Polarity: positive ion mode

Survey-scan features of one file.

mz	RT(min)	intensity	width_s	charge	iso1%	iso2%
333.089	7.04	1.9e1	3	-	-	-
479.128	7.06	1.1e1	7	-	-	-
130.008	7.06	7.1e0	3	-	-	-
141.963	7.07	4.6e1	7	-	-	-
112.018	7.07	3.6e1	15	-	-	-
169.982	7.09	1.7e1	4	-	-	-
158.006	7.09	1.5e1	10	-	-	-
1043.327	7.09	6.1e0	4	-	-	-
186.961	7.10	3.9e1	7	-	-	-
365.145	7.11	5.2e1	3	-	-	-
908.294	7.12	2.4e1	3	-	-	-
125.100	7.12	8.1e0	7	-	-	-
679.440	7.13	4.9e1	5	-	-	-
267.071	7.13	4.5e1	8	-	-	-
213.154	7.13	4.3e1	7	-	-	-
367.188	7.13	3.9e1	7	-	-	-
603.430	7.13	3.7e1	4	-	-	-
133.105	7.13	2.8e1	4	-	-	-
682.412	7.13	2.3e1	5	-	-	-
171.104	7.13	1.5e1	4	-	-	-
107.089	7.13	1.1e1	3	-	-	-
307.090	7.14	4.8e1	3	-	-	-
360.283	7.14	4.2e1	8	-	-	-
679.451	7.14	4.1e1	4	-	-	-
708.380	7.14	3.5e1	4	-	-	-
387.151	7.14	3.0e1	4	-	-	-
1092.504	7.14	2.0e1	5	-	-	-
163.043	7.14	1.6e1	6	-	-	-
177.131	7.15	3.3e1	4	-	-	-
764.286	7.15	1.1e1	4	-	-	-
159.121	7.15	3.8e1	6	-	-	-
557.170	7.15	3.5e1	5	-	-	-
235.173	7.15	3.5e1	9	-	-	-
381.162	7.15	1.1e1	4	-	-	-
114.976	7.16	1.2e1	3	-	-	-
121.103	7.16	8.0e0	6	-	-	-
363.182	7.16	7.1e0	5	-	-	-
239.184	7.17	1.9e1	3	-	-	-
595.286	7.17	7.1e0	4	-	-	-
149.137	7.18	4.9e1	4	-	-	-
308.082	7.18	1.1e1	5	-	-	-
498.157	7.20	2.3e1	4	-	-	-
145.934	7.20	1.3e1	4	-	-	-
159.970	7.20	1.1e1	5	-	-	-
128.953	7.20	4.0e1	9	-	-	-
277.206	7.20	1.6e1	3	-	-	-
112.965	7.20	9.1e0	8	-	-	-
661.296	7.21	4.3e1	4	-	-	-
169.979	7.21	1.4e1	7	-	-	-
182.978	7.21	1.3e1	3	-	-	-
149.949	7.21	6.1e0	5	-	-	-
616.296	7.22	2.0e1	3	-	-	-
133.108	7.22	1.8e1	4	-	-	-
424.149	7.22	1.1e1	3	-	-	-
110.018	7.23	2.4e1	7	-	-	-
154.996	7.23	1.4e1	4	-	-	-
497.147	7.24	3.3e1	4	-	-	-
100.012	7.24	5.1e0	5	-	-	-
171.997	7.25	1.4e1	4	-	-	-
158.000	7.26	1.4e1	5	-	-	-
600.294	7.26	1.0e1	6	-	-	-
135.080	7.27	9.0e0	5	-	-	-
140.990	7.29	8.1e0	5	-	-	-
111.986	7.30	2.1e1	5	-	-	-
528.170	7.31	3.1e1	4	-	-	-
661.296	7.31	1.2e1	3	-	-	-
139.988	7.32	1.4e1	4	-	-	-
145.931	7.32	1.2e1	13	-	-	-
142.983	7.33	1.2e1	5	-	-	-
169.982	7.34	1.8e1	5	-	-	-
171.993	7.34	1.5e1	16	-	-	-
114.969	7.34	1.2e1	3	-	-	-
113.019	7.35	5.1e0	6	-	-	-
185.977	7.36	7.1e0	5	-	-	-
154.993	7.37	1.9e1	4	-	-	-
102.010	7.37	7.1e0	5	-	-	-
231.050	7.37	1.1e1	5	-	-	-
117.934	7.37	8.1e0	9	-	-	-
186.959	7.38	4.8e1	10	-	-	-
111.985	7.38	2.6e1	5	-	-	-
115.969	7.38	1.9e1	9	-	-	-
169.977	7.38	1.4e1	2	-	-	-
159.967	7.39	1.1e1	4	-	-	-
127.964	7.39	6.1e0	4	-	-	-
100.507	7.40	1.7e1	6	-	-	-
143.958	7.40	1.1e1	6	-	-	-
149.956	7.40	8.1e0	3	-	-	-
117.959	7.40	6.3e0	3	-	-	-
112.018	7.41	3.4e1	18	1	15	-
102.092	7.41	6.1e0	4	-	-	-
141.962	7.42	5.1e1	18	-	-	-
112.960	7.42	1.6e1	13	-	-	-
139.984	7.42	1.3e1	4	-	-	-
111.523	7.42	1.4e1	6	-	-	-
258.885	7.42	1.1e1	5	-	-	-
110.020	7.43	2.5e1	24	-	-	-
100.011	7.43	5.1e0	4	-	-	-
100.512	7.44	1.7e1	6	-	-	-
433.136	7.45	7.1e0	4	-	-	-
269.188	7.46	8.1e0	3	-	-	-
